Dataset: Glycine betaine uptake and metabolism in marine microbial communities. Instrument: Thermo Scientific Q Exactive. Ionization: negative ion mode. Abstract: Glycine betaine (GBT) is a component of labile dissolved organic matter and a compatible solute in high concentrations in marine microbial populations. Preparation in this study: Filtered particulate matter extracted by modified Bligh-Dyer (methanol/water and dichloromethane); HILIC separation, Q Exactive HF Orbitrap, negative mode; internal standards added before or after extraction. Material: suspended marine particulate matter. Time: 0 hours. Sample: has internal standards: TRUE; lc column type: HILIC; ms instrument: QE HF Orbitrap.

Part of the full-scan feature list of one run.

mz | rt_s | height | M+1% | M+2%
128.034 | 525 | 9.1e4 | - | -
284.268 | 525 | 7.6e4 | - | -
117.018 | 525 | 7.1e4 | - | -
74.961 | 526 | 6.9e4 | - | -
288.909 | 527 | 7.1e4 | - | -
152.001 | 529 | 1.2e5 | - | -
201.113 | 529 | 8.3e4 | - | -
138.859 | 529 | 6.7e4 | - | -
196.064 | 530 | 1.4e5 | - | -
108.019 | 530 | 8.5e4 | - | -
116.024 | 530 | 8.4e4 | - | -
156.042 | 530 | 6.5e4 | - | -
72.008 | 530 | 5.9e4 | - | -
348.869 | 530 | 5.5e4 | - | -
133.059 | 530 | 5.3e4 | - | -
123.019 | 530 | 4.3e4 | - | -
131.035 | 531 | 2.6e5 | - | -
150.066 | 531 | 1.2e5 | - | -
311.169 | 531 | 7.8e4 | - | -
169.097 | 531 | 5.5e4 | - | -
133.039 | 531 | 4.9e4 | - | -
61.036 | 532 | 1.3e5 | - | -
259.936 | 532 | 5.7e4 | - | -
108.936 | 532 | 4.4e4 | - | -
128.009 | 533 | 6.5e4 | - | -
176.825 | 533 | 5.5e4 | - | -
138.022 | 533 | 4.2e4 | - | -
164.839 | 533 | 3.6e4 | - | -
130.040 | 534 | 3.1e5 | - | -
157.051 | 534 | 2.6e5 | - | -
105.045 | 534 | 2.3e5 | - | -
171.067 | 534 | 2.1e5 | - | -
144.056 | 534 | 1.4e5 | - | -
93.008 | 534 | 1.1e5 | - | -
173.082 | 534 | 1.0e5 | - | -
189.077 | 534 | 9.9e4 | - | -
213.089 | 534 | 9.1e4 | - | -
173.046 | 534 | 7.6e4 | - | -
177.077 | 534 | 7.3e4 | - | -
160.051 | 534 | 7.3e4 | - | -
172.062 | 534 | 6.6e4 | - | -
89.013 | 534 | 5.4e4 | - | -
165.077 | 534 | 4.3e4 | - | -
154.086 | 534 | 3.9e4 | - | -
118.040 | 535 | 2.4e5 | - | -
120.055 | 535 | 1.9e5 | - | -
175.062 | 535 | 9.9e4 | - | -
137.035 | 535 | 9.5e4 | - | -
60.973 | 535 | 6.2e4 | - | -
60.983 | 537 | 4.8e5 | - | -
325.184 | 537 | 3.9e4 | - | -
60.978 | 537 | 6.9e4 | - | -
348.870 | 537 | 4.5e4 | - | -
194.803 | 537 | 3.6e4 | - | -
248.053 | 538 | 1.5e5 | - | -
101.023 | 538 | 6.1e4 | - | -
184.062 | 538 | 4.3e4 | - | -
74.961 | 540 | 5.7e4 | - | -
121.040 | 540 | 4.4e4 | - | -
102.055 | 541 | 3.5e4 | - | -
83.024 | 542 | 8.0e5 | - | -
96.921 | 542 | 2.0e5 | - | -
115.002 | 542 | 1.5e5 | - | -
160.062 | 542 | 4.4e4 | - | -
71.013 | 543 | 6.3e4 | - | -
286.880 | 543 | 4.8e4 | - | -
159.904 | 543 | 3.2e4 | - | -
100.970 | 544 | 5.4e4 | - | -
92.049 | 544 | 5.1e4 | - | -
74.993 | 544 | 3.9e4 | - | -
61.001 | 545 | 3.0e5 | - | -
464.986 | 545 | 4.6e4 | - | -
227.835 | 546 | 5.8e4 | - | -
97.039 | 547 | 3.3e4 | - | -
194.058 | 548 | 5.6e4 | - | -
126.902 | 549 | 1.3e5 | - | -
210.059 | 549 | 6.5e4 | - | -
108.901 | 549 | 4.4e4 | - | -
152.995 | 549 | 4.8e5 | - | -
120.055 | 549 | 2.4e5 | - | -
96.976 | 549 | 9.2e4 | - | -
112.014 | 549 | 4.9e4 | - | -
99.925 | 549 | 4.5e4 | - | -
318.911 | 549 | 4.4e4 | - | -
193.050 | 549 | 4.0e4 | - | -
259.936 | 549 | 3.7e4 | - | -
186.043 | 549 | 3.0e4 | - | -
60.967 | 551 | 4.8e5 | - | -
130.040 | 552 | 2.8e5 | - | -
157.051 | 552 | 2.4e5 | - | -
133.051 | 552 | 2.2e5 | - | -
90.008 | 552 | 1.6e5 | - | -
93.008 | 552 | 1.3e5 | - | -
172.062 | 552 | 1.1e5 | - | -
116.024 | 552 | 9.1e4 | - | -
146.071 | 552 | 8.4e4 | - | -
89.013 | 552 | 8.2e4 | - | -
121.039 | 552 | 7.2e4 | - | -
213.088 | 552 | 6.4e4 | - | -
133.059 | 552 | 5.6e4 | - | -
